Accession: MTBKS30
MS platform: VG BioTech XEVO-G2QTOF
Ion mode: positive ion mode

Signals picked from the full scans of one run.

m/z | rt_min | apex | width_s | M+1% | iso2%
269.190 | 6.81 | 1.1e3 | 4 | - | -
423.288 | 6.81 | 7.8e2 | 2 | - | -
468.250 | 6.81 | 7.2e2 | 1 | - | -
423.294 | 6.82 | 7.0e2 | 2 | - | -
468.244 | 6.82 | 6.0e2 | 1 | - | -
470.263 | 6.82 | 6.3e2 | 2 | - | -
454.268 | 6.82 | 6.0e2 | 2 | - | -
451.245 | 6.82 | 1.4e3 | 5 | - | -
158.002 | 6.83 | 5.5e2 | 2 | - | -
435.252 | 6.83 | 7.9e2 | 4 | - | -
269.193 | 6.83 | 9.6e2 | 2 | - | -
488.297 | 6.83 | 6.2e2 | 1 | - | -
455.274 | 6.83 | 5.7e2 | 3 | - | -
441.298 | 6.83 | 8.6e2 | 1 | - | -
467.241 | 6.84 | 1.1e3 | 2 | - | -
490.314 | 6.84 | 8.6e2 | 2 | - | -
423.289 | 6.84 | 7.5e2 | 2 | - | -
453.264 | 6.84 | 1.8e3 | 3 | - | -
490.321 | 6.84 | 5.7e2 | 2 | 34 | -
451.242 | 6.85 | 1.2e3 | 0 | - | -
455.283 | 6.85 | 8.3e2 | 1 | 22 | -
441.305 | 6.85 | 1.0e3 | 1 | - | -
158.961 | 6.85 | 6.3e2 | 2 | - | -
158.002 | 6.86 | 6.3e2 | 1 | - | -
768.419 | 6.87 | 6.3e2 | 1 | - | -
751.393 | 6.87 | 1.6e3 | 3 | - | -
426.309 | 6.88 | 1.6e3 | 3 | - | -
976.557 | 6.88 | 9.9e2 | 0 | - | -
407.292 | 6.88 | 8.8e2 | 2 | - | -
995.505 | 6.88 | 6.7e2 | 1 | - | -
1237.651 | 6.88 | 6.3e2 | 2 | 76 | -
752.395 | 6.88 | 8.0e2 | 2 | - | -
691.372 | 6.89 | 1.4e3 | 3 | - | -
758.358 | 6.89 | 8.0e2 | 1 | - | -
955.532 | 6.89 | 1.3e3 | 2 | - | -
282.605 | 6.89 | 8.1e2 | 5 | - | -
990.558 | 6.89 | 6.2e2 | 3 | - | -
518.311 | 6.89 | 5.7e2 | 3 | 36 | -
304.120 | 6.89 | 1.0e3 | 4 | - | -
452.252 | 6.89 | 1.4e3 | 4 | - | -
173.096 | 6.89 | 7.1e2 | 3 | - | -
515.234 | 6.90 | 1.2e3 | 1 | 45 | -
533.332 | 6.90 | 1.1e3 | 5 | - | -
759.359 | 6.90 | 8.3e2 | 1 | 79 | -
171.081 | 6.90 | 7.8e2 | 1 | - | -
506.240 | 6.90 | 7.8e2 | 2 | - | -
516.230 | 6.90 | 6.5e2 | 2 | - | -
1001.996 | 6.90 | 8.1e2 | 3 | 91 | 25
527.229 | 6.90 | 5.8e2 | 1 | - | -
415.227 | 6.90 | 1.3e3 | 4 | 25 | -
956.521 | 6.90 | 1.3e3 | 2 | 27 | -
938.515 | 6.90 | 1.1e3 | 2 | 36 | -
995.510 | 6.90 | 1.1e3 | 1 | - | -
284.605 | 6.90 | 9.4e2 | 4 | - | -
1018.584 | 6.90 | 8.1e2 | 2 | 85 | -
1014.493 | 6.90 | 7.3e2 | 2 | - | -
426.302 | 6.90 | 5.8e2 | 2 | - | -
515.228 | 6.91 | 1.2e3 | 3 | 64 | -
284.107 | 6.91 | 7.8e2 | 4 | - | -
506.224 | 6.91 | 5.8e2 | 1 | - | -
955.518 | 6.91 | 1.7e3 | 3 | - | -
758.363 | 6.91 | 1.7e3 | 2 | 74 | -
1001.491 | 6.91 | 8.7e2 | 3 | - | -
247.148 | 6.91 | 5.9e2 | 3 | - | -
1003.011 | 6.91 | 5.5e2 | 1 | - | -
526.232 | 6.91 | 1.0e3 | 3 | - | -
1002.493 | 6.91 | 9.9e2 | 3 | - | -
1018.612 | 6.91 | 7.3e2 | 1 | - | -
1013.482 | 6.92 | 1.1e3 | 3 | - | -
1002.991 | 6.92 | 5.7e2 | 1 | - | -
995.525 | 6.93 | 8.1e2 | 1 | - | -
181.122 | 6.93 | 6.5e2 | 3 | - | -
526.223 | 6.93 | 6.3e2 | 2 | - | -
266.631 | 6.93 | 9.4e2 | 4 | - | -
995.506 | 6.94 | 6.9e2 | 1 | 77 | 25
304.119 | 6.94 | 8.7e2 | 1 | - | -
1018.585 | 6.94 | 5.8e2 | 1 | - | -
505.298 | 6.94 | 6.7e2 | 3 | - | -
415.232 | 6.94 | 6.0e2 | 1 | - | -
504.300 | 6.97 | 1.8e3 | 3 | - | -
973.558 | 6.98 | 5.5e2 | 1 | - | -
465.229 | 6.98 | 7.3e2 | 1 | - | -
158.962 | 6.99 | 7.0e2 | 4 | - | -
435.250 | 6.99 | 7.7e2 | 1 | - | -
465.225 | 6.99 | 6.7e2 | 1 | - | -
158.960 | 7.00 | 7.0e2 | 1 | - | -
676.278 | 7.01 | 6.1e2 | 1 | - | -
488.302 | 7.02 | 1.1e3 | 1 | - | -
267.175 | 7.02 | 1.9e3 | 5 | - | -
516.338 | 7.02 | 8.4e2 | 2 | - | -
516.334 | 7.03 | 9.1e2 | 3 | - | -
453.255 | 7.03 | 6.2e2 | 1 | - | -
488.299 | 7.03 | 1.4e3 | 3 | - | -
471.273 | 7.03 | 8.1e2 | 3 | - | -
435.254 | 7.03 | 1.1e3 | 3 | 35 | -
435.247 | 7.05 | 1.0e3 | 1 | - | -
471.279 | 7.05 | 7.0e2 | 2 | - | -
158.961 | 7.06 | 6.0e2 | 5 | - | -
158.003 | 7.06 | 5.6e2 | 4 | - | -
449.235 | 7.11 | 6.1e2 | 2 | - | -
436.262 | 7.11 | 5.6e2 | 1 | - | -
527.245 | 7.11 | 1.1e3 | 1 | - | -
534.351 | 7.11 | 8.1e2 | 1 | 39 | -
472.278 | 7.12 | 1.4e3 | 2 | - | -
311.202 | 7.12 | 1.8e3 | 3 | - | -
534.343 | 7.12 | 1.1e3 | 5 | - | -
527.240 | 7.13 | 1.2e3 | 5 | - | -
978.564 | 7.14 | 1.3e3 | 1 | - | -
472.281 | 7.14 | 1.5e3 | 1 | - | -
436.257 | 7.14 | 9.7e2 | 3 | - | -
268.177 | 7.14 | 8.7e2 | 3 | - | -
158.961 | 7.15 | 5.8e2 | 2 | - | -
472.275 | 7.15 | 1.1e3 | 1 | - | -
283.166 | 7.15 | 5.9e2 | 1 | - | -
454.265 | 7.16 | 9.2e2 | 4 | - | -
488.300 | 7.16 | 5.8e2 | 0 | - | -
506.312 | 7.16 | 9.2e2 | 4 | - | -
454.268 | 7.18 | 9.1e2 | 2 | - | -
283.170 | 7.18 | 1.3e3 | 3 | - | -
506.311 | 7.18 | 1.2e3 | 1 | 39 | -
301.180 | 7.19 | 9.5e2 | 3 | 21 | -
171.101 | 7.19 | 1.1e3 | 3 | - | -
506.319 | 7.20 | 6.7e2 | 1 | - | -
435.254 | 7.20 | 8.1e2 | 1 | - | -
453.256 | 7.20 | 9.8e2 | 1 | - | -
514.325 | 7.22 | 1.2e3 | 1 | - | -
453.259 | 7.23 | 6.0e2 | 1 | - | -
954.546 | 7.23 | 8.7e2 | 1 | - | -
415.226 | 7.24 | 1.6e3 | 3 | 34 | -
507.215 | 7.24 | 1.7e3 | 3 | - | -
515.319 | 7.25 | 6.3e2 | 5 | 28 | -
452.254 | 7.25 | 9.9e2 | 2 | - | -
954.534 | 7.25 | 8.6e2 | 3 | - | -
514.316 | 7.26 | 1.8e3 | 5 | - | -
452.246 | 7.26 | 7.2e2 | 3 | - | -
507.214 | 7.26 | 1.3e3 | 2 | - | -
437.269 | 7.27 | 1.4e3 | 3 | 34 | -
487.292 | 7.27 | 6.7e2 | 3 | - | -
158.003 | 7.33 | 5.7e2 | 3 | - | -
293.249 | 7.37 | 8.1e2 | 2 | - | -
453.257 | 7.38 | 8.8e2 | 1 | - | -
454.268 | 7.39 | 5.7e2 | 1 | - | -
293.190 | 7.39 | 1.7e3 | 4 | 27 | -
534.344 | 7.39 | 8.0e2 | 1 | 31 | -
527.241 | 7.39 | 6.5e2 | 3 | - | -
471.275 | 7.40 | 1.2e3 | 4 | - | -
453.264 | 7.40 | 1.6e3 | 5 | - | -
527.234 | 7.40 | 7.3e2 | 1 | - | -
454.260 | 7.40 | 5.9e2 | 1 | - | -
284.613 | 7.40 | 5.7e2 | 2 | - | -
423.287 | 7.41 | 6.5e2 | 1 | - | -
184.986 | 7.43 | 6.1e2 | 3 | - | -
423.291 | 7.43 | 6.5e2 | 2 | - | -
471.267 | 7.43 | 5.9e2 | 1 | - | -
488.304 | 7.43 | 7.4e2 | 1 | 26 | 11
265.159 | 7.43 | 6.3e2 | 3 | - | -
436.253 | 7.44 | 6.3e2 | 1 | - | -
488.301 | 7.44 | 8.5e2 | 2 | - | -
265.158 | 7.45 | 7.0e2 | 2 | - | -
158.003 | 7.46 | 6.9e2 | 4 | - | -
497.269 | 7.54 | 5.5e2 | 1 | - | -
316.285 | 7.56 | 1.7e3 | 3 | - | -
158.962 | 7.56 | 6.0e2 | 4 | - | -
497.271 | 7.58 | 8.8e2 | 4 | - | -
497.264 | 7.62 | 7.2e2 | 1 | - | -
509.229 | 7.66 | 6.3e2 | 4 | - | -
453.265 | 7.66 | 5.5e2 | 2 | - | -
436.254 | 7.67 | 7.2e2 | 2 | - | -
435.253 | 7.68 | 2.0e3 | 3 | - | -
516.333 | 7.69 | 7.2e2 | 3 | - | -
488.296 | 7.69 | 1.2e3 | 1 | - | -
451.248 | 7.70 | 6.8e2 | 1 | - | -
172.171 | 7.71 | 1.2e3 | 1 | - | -
172.170 | 7.72 | 1.6e3 | 2 | - | -
433.241 | 7.78 | 6.3e2 | 2 | 29 | -
433.237 | 7.79 | 7.7e2 | 2 | - | -
158.960 | 7.82 | 5.8e2 | 1 | - | -
451.252 | 7.89 | 6.1e2 | 1 | 32 | -
433.241 | 7.90 | 8.0e2 | 1 | - | -
433.237 | 7.91 | 7.6e2 | 4 | - | -
488.301 | 7.95 | 1.5e3 | 4 | - | -
516.333 | 7.96 | 1.4e3 | 5 | - | -
488.291 | 7.96 | 7.4e2 | 1 | - | -
125.096 | 7.96 | 6.4e2 | 3 | - | -
979.495 | 7.96 | 6.7e2 | 2 | - | -
267.175 | 7.97 | 1.8e3 | 4 | - | -
296.123 | 7.97 | 7.0e2 | 2 | 31 | -
454.267 | 7.98 | 9.9e2 | 1 | - | -
509.231 | 7.98 | 1.1e3 | 2 | 29 | -
941.563 | 7.98 | 6.0e2 | 1 | 46 | -
183.081 | 8.12 | 1.2e3 | 4 | - | -
450.236 | 8.12 | 1.1e3 | 4 | - | -
467.242 | 8.13 | 7.9e2 | 3 | - | -
431.220 | 8.13 | 5.6e2 | 1 | - | -
183.083 | 8.15 | 6.5e2 | 1 | - | -
184.984 | 8.15 | 5.6e2 | 2 | - | -
450.237 | 8.18 | 5.5e2 | 1 | - | -
453.259 | 8.19 | 6.4e2 | 1 | - | -
184.987 | 8.26 | 5.5e2 | 2 | - | -
184.986 | 8.31 | 6.4e2 | 7 | - | -
353.268 | 8.39 | 1.5e3 | 3 | - | -
367.151 | 8.40 | 5.8e2 | 2 | 38 | -
518.325 | 8.52 | 1.7e3 | 1 | - | -
518.325 | 8.53 | 1.8e3 | 2 | 31 | -
518.326 | 8.57 | 8.4e2 | 1 | - | -
184.986 | 8.58 | 6.9e2 | 10 | - | -
184.982 | 8.60 | 6.0e2 | 1 | - | -
184.985 | 8.67 | 5.7e2 | 3 | - | -
139.988 | 8.68 | 5.6e2 | 4 | - | -
90.506 | 8.70 | 5.6e2 | 3 | - | -
184.985 | 8.74 | 6.5e2 | 3 | - | -
184.986 | 8.90 | 6.5e2 | 2 | - | -
184.985 | 8.96 | 8.8e2 | 7 | - | -
139.988 | 9.02 | 5.4e2 | 5 | - | -
478.290 | 9.09 | 1.1e3 | 1 | 21 | -
284.331 | 9.11 | 7.2e2 | 3 | - | -
521.340 | 9.11 | 7.3e2 | 1 | - | -
261.221 | 9.19 | 6.0e2 | 3 | 24 | -
520.333 | 9.19 | 8.7e2 | 1 | - | -
184.984 | 9.21 | 9.2e2 | 2 | - | -
184.987 | 9.25 | 5.8e2 | 0 | - | -
184.986 | 9.27 | 7.9e2 | 6 | - | -
139.987 | 9.27 | 5.5e2 | 7 | - | -
111.521 | 9.35 | 6.0e2 | 3 | - | -
90.505 | 9.39 | 6.6e2 | 3 | - | -
184.985 | 9.47 | 8.8e2 | 14 | - | -
90.504 | 9.51 | 5.7e2 | 1 | - | -
139.987 | 9.57 | 7.3e2 | 1 | - | -
184.986 | 9.59 | 1.0e3 | 9 | - | -
354.415 | 9.59 | 7.4e2 | 1 | - | -
354.410 | 9.60 | 7.8e2 | 2 | - | -
111.521 | 9.64 | 6.0e2 | 4 | - | -
354.407 | 9.65 | 7.2e2 | 1 | - | -
354.413 | 9.65 | 5.5e2 | 1 | - | -
90.505 | 9.68 | 6.7e2 | 2 | - | -
184.985 | 9.75 | 8.2e2 | 6 | - | -
184.985 | 9.83 | 8.7e2 | 3 | - | -
496.336 | 9.84 | 6.1e2 | 2 | 27 | -
658.221 | 10.03 | 5.5e2 | 2 | - | -
675.220 | 10.04 | 6.1e2 | 1 | - | -
673.218 | 10.05 | 5.7e2 | 4 | - | -
184.985 | 10.05 | 9.5e2 | 11 | - | -
90.506 | 10.07 | 6.3e2 | 7 | 12 | -
139.987 | 10.08 | 8.4e2 | 7 | - | -
111.521 | 10.10 | 6.4e2 | 7 | - | -
149.023 | 10.12 | 1.1e3 | 4 | - | -
90.506 | 10.15 | 5.9e2 | 1 | - | -
283.264 | 10.20 | 6.9e2 | 3 | - | -
90.506 | 10.20 | 5.8e2 | 3 | - | -
184.985 | 10.24 | 1.0e3 | 5 | - | -
90.505 | 10.25 | 7.2e2 | 3 | - | -
283.261 | 10.26 | 5.5e2 | 1 | - | -
283.264 | 10.29 | 7.4e2 | 2 | - | -
90.508 | 10.31 | 6.8e2 | 1 | - | -
283.268 | 10.31 | 6.0e2 | 1 | - | -
283.263 | 10.34 | 8.0e2 | 5 | - | -
283.264 | 10.44 | 9.1e2 | 4 | - | -
184.986 | 10.46 | 9.7e2 | 4 | - | -
139.988 | 10.47 | 6.9e2 | 14 | - | -
111.521 | 10.51 | 6.2e2 | 1 | - | -
283.262 | 10.53 | 6.0e2 | 1 | - | -
90.505 | 10.53 | 6.0e2 | 5 | - | -
111.518 | 10.56 | 5.9e2 | 1 | - | -
283.263 | 10.60 | 6.9e2 | 8 | - | -
90.505 | 10.66 | 6.4e2 | 6 | - | -
224.164 | 10.69 | 6.5e2 | 1 | - | -
184.985 | 10.72 | 1.1e3 | 6 | - | -
224.165 | 10.74 | 6.9e2 | 2 | - | -
90.505 | 10.75 | 7.8e2 | 4 | - | -
139.987 | 10.75 | 7.7e2 | 5 | - | -
184.985 | 10.75 | 8.9e2 | 3 | - | -
1213.503 | 10.80 | 1.0e3 | 2 | - | -
1213.491 | 10.81 | 7.9e2 | 2 | 89 | -
1214.514 | 10.82 | 7.0e2 | 1 | - | -
280.262 | 10.86 | 6.4e2 | 1 | - | -
570.595 | 10.86 | 9.2e2 | 1 | 39 | -
284.265 | 10.87 | 6.4e2 | 2 | - | -
255.232 | 10.87 | 6.7e2 | 2 | - | -
459.301 | 10.89 | 5.5e2 | 1 | - | -
598.629 | 10.89 | 1.9e3 | 2 | 51 | -
639.282 | 10.90 | 1.9e3 | 3 | 35 | 13
153.128 | 10.90 | 6.0e2 | 1 | - | -
249.257 | 10.90 | 5.9e2 | 1 | - | -
297.246 | 10.90 | 5.5e2 | 3 | - | -
653.453 | 10.90 | 7.2e2 | 0 | - | -
653.443 | 10.93 | 9.0e2 | 2 | - | -
377.325 | 10.93 | 1.0e3 | 4 | - | -
620.268 | 10.93 | 7.9e2 | 2 | - | -
421.358 | 10.93 | 5.5e2 | 3 | - | -
626.662 | 10.93 | 1.9e3 | 2 | 52 | -
623.278 | 10.93 | 6.2e2 | 2 | - | -
352.322 | 10.93 | 1.2e3 | 2 | 24 | -
623.290 | 10.93 | 7.6e2 | 3 | - | -
653.454 | 10.94 | 6.7e2 | 1 | - | -
181.122 | 10.94 | 6.1e2 | 2 | - | -
621.275 | 10.94 | 1.5e3 | 1 | 52 | -
249.261 | 10.95 | 7.5e2 | 1 | - | -
279.235 | 10.95 | 5.7e2 | 1 | - | -
268.271 | 10.95 | 1.1e3 | 2 | - | -
482.408 | 10.95 | 7.3e2 | 4 | - | -
459.309 | 10.96 | 6.7e2 | 1 | - | -
438.378 | 10.96 | 5.7e2 | 2 | 46 | -
591.388 | 10.96 | 6.5e2 | 1 | - | -
421.348 | 10.96 | 6.4e2 | 2 | - | -
503.335 | 10.96 | 6.9e2 | 3 | - | -
281.248 | 10.97 | 1.3e3 | 9 | - | -
620.261 | 10.97 | 8.5e2 | 2 | - | -
284.268 | 10.97 | 9.8e2 | 9 | - | -
671.273 | 10.98 | 9.7e2 | 2 | - | -
482.407 | 10.98 | 7.3e2 | 1 | - | -
421.353 | 10.98 | 6.0e2 | 2 | - | -
653.296 | 10.98 | 1.6e3 | 2 | 53 | -
149.023 | 10.98 | 1.1e3 | 7 | - | -
669.290 | 10.98 | 8.1e2 | 2 | - | -
377.326 | 10.99 | 1.1e3 | 2 | 29 | -
669.299 | 10.99 | 6.0e2 | 2 | 54 | -
415.281 | 10.99 | 5.7e2 | 3 | - | -
171.147 | 10.99 | 7.6e2 | 4 | - | -
268.271 | 10.99 | 7.2e2 | 2 | - | -
638.266 | 11.00 | 1.0e3 | 1 | - | -
670.292 | 11.00 | 6.8e2 | 1 | - | -
639.269 | 11.01 | 6.8e2 | 2 | - | -
794.250 | 11.01 | 1.5e3 | 3 | - | -
777.252 | 11.01 | 1.7e3 | 2 | 44 | 13
693.182 | 11.02 | 1.1e3 | 2 | - | -
638.273 | 11.02 | 1.8e3 | 2 | - | -
639.278 | 11.02 | 6.9e2 | 2 | 31 | 38
778.248 | 11.02 | 6.2e2 | 1 | - | -
693.165 | 11.03 | 6.4e2 | 2 | - | -
281.248 | 11.03 | 1.5e3 | 2 | - | -
279.233 | 11.03 | 5.6e2 | 1 | 15 | -
339.345 | 11.04 | 1.2e3 | 4 | - | -
356.352 | 11.04 | 6.7e2 | 3 | - | -
653.300 | 11.04 | 1.3e3 | 2 | 28 | -
669.302 | 11.05 | 6.3e2 | 2 | - | -
226.180 | 11.06 | 6.0e2 | 4 | - | -
669.289 | 11.06 | 6.0e2 | 1 | 67 | -
626.270 | 11.07 | 8.0e2 | 2 | - | -
281.247 | 11.07 | 1.3e3 | 1 | 27 | -
171.149 | 11.07 | 7.9e2 | 9 | - | -
793.249 | 11.07 | 1.0e3 | 1 | - | -
607.264 | 11.08 | 6.5e2 | 2 | - | -
669.268 | 11.08 | 6.3e2 | 1 | - | -
659.228 | 11.09 | 1.9e3 | 4 | 42 | -
1240.540 | 11.09 | 8.5e2 | 1 | - | -
146.980 | 11.09 | 6.4e2 | 4 | - | -
283.259 | 11.09 | 5.7e2 | 2 | - | -
240.160 | 11.09 | 6.0e2 | 5 | - | -
622.212 | 11.10 | 6.9e2 | 1 | - | -
1280.498 | 11.10 | 6.6e2 | 3 | 34 | -
1240.522 | 11.10 | 1.2e3 | 2 | - | -
671.275 | 11.10 | 6.3e2 | 1 | - | -
653.262 | 11.10 | 1.4e3 | 1 | 58 | 26
636.258 | 11.10 | 5.5e2 | 2 | - | -
669.257 | 11.11 | 1.5e3 | 2 | 35 | -
637.264 | 11.11 | 1.0e3 | 2 | 42 | -
1279.475 | 11.11 | 6.9e2 | 0 | - | -
270.281 | 11.11 | 6.7e2 | 0 | - | -
1229.529 | 11.12 | 1.3e3 | 2 | - | -
1230.549 | 11.12 | 1.2e3 | 1 | - | -
651.281 | 11.12 | 6.1e2 | 2 | - | -
1230.534 | 11.13 | 1.0e3 | 1 | 69 | -
625.258 | 11.13 | 7.2e2 | 1 | - | -
621.194 | 11.13 | 6.7e2 | 1 | - | -
226.176 | 11.13 | 6.4e2 | 1 | - | -
654.303 | 11.14 | 1.3e3 | 1 | - | -
282.223 | 11.14 | 7.1e2 | 1 | - | -
171.146 | 11.14 | 5.8e2 | 2 | - | -
283.263 | 11.14 | 5.6e2 | 1 | - | -
1242.577 | 11.14 | 6.8e2 | 1 | - | -
653.301 | 11.15 | 1.8e3 | 1 | - | -
207.159 | 11.15 | 5.9e2 | 3 | - | -
647.224 | 11.15 | 5.4e2 | 1 | - | -
226.180 | 11.15 | 6.9e2 | 2 | - | -
240.159 | 11.15 | 6.8e2 | 4 | - | -
144.982 | 11.16 | 1.5e3 | 21 | - | -
659.229 | 11.16 | 7.4e2 | 1 | - | -
657.273 | 11.17 | 5.5e2 | 0 | - | -
624.257 | 11.17 | 7.4e2 | 1 | - | -
1213.534 | 11.17 | 9.8e2 | 1 | - | -
640.258 | 11.18 | 5.5e2 | 2 | - | -
130.159 | 11.18 | 5.4e2 | 9 | - | -
624.268 | 11.18 | 1.5e3 | 0 | - | -
607.257 | 11.18 | 9.6e2 | 2 | - | -
1184.530 | 11.18 | 6.0e2 | 3 | - | -
594.210 | 11.18 | 1.0e3 | 1 | 21 | -
594.219 | 11.19 | 9.4e2 | 2 | 24 | -
626.269 | 11.19 | 1.1e3 | 2 | - | -
657.257 | 11.19 | 1.9e3 | 2 | - | -
669.253 | 11.19 | 5.9e2 | 1 | - | -
653.272 | 11.19 | 5.5e2 | 2 | 41 | -
624.293 | 11.19 | 1.1e3 | 3 | - | -
659.272 | 11.19 | 6.5e2 | 2 | - | -
273.130 | 11.19 | 5.9e2 | 2 | 39 | -
624.256 | 11.20 | 8.2e2 | 2 | - | -
658.262 | 11.20 | 6.5e2 | 2 | - | -
146.980 | 11.20 | 7.7e2 | 8 | - | -
226.177 | 11.20 | 7.0e2 | 1 | - | -
657.281 | 11.21 | 1.0e3 | 2 | - | -
658.273 | 11.21 | 5.5e2 | 1 | - | -
